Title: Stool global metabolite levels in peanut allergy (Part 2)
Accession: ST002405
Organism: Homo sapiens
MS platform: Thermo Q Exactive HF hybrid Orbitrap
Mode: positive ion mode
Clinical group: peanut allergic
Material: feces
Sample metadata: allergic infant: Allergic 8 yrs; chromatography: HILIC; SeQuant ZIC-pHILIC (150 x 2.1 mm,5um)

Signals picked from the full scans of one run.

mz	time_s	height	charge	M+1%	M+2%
224.1859	9	2.6e5	-	-	-
235.2473	9	2.6e5	1	10	-
235.1172	9	1.9e5	-	-	-
97.0767	9	1.7e5	-	-	-
130.1595	9	1.5e5	-	-	-
151.0970	11	1.5e5	-	-	-
131.1185	11	1.4e5	-	-	-
168.1235	12	1.9e5	-	-	-
235.2443	12	1.8e5	1	15	-
130.0868	12	1.5e5	-	-	-
193.1442	12	1.0e5	-	-	-
100.0763	14	3.4e5	-	-	-
123.0558	14	2.1e5	1	6	-
79.0220	14	1.3e5	-	-	-
338.3425	28	1.2e5	-	-	-
163.1331	54	4.0e5	-	-	-
112.0874	68	1.2e5	-	-	-
180.1598	111	1.4e5	-	-	-
139.0182	116	2.5e5	-	-	-
164.0672	116	1.2e5	-	-	-
152.1284	123	4.0e5	-	-	-
81.0535	123	2.3e5	-	-	-
168.9462	131	6.8e5	-	-	-
146.9805	131	6.3e5	-	-	-
338.3410	143	1.9e5	-	-	-
234.0778	157	3.9e5	-	-	-
171.1130	159	6.6e5	-	-	-
490.4268	166	2.0e5	1	25	-
372.3182	168	3.0e5	-	-	-
427.2502	168	1.7e5	1	30	-
452.3201	168	1.2e5	-	-	-
338.3418	169	2.7e5	1	20	-
300.1975	169	1.1e5	2	49	-
300.2001	169	1.0e5	2	50	-
452.3241	171	1.4e5	-	-	-
312.2542	173	1.2e5	-	-	-
326.3041	173	1.2e5	-	-	-
284.2939	173	1.2e5	-	-	-
277.2169	174	6.0e5	1	21	-
314.2691	174	5.7e5	1	8	-
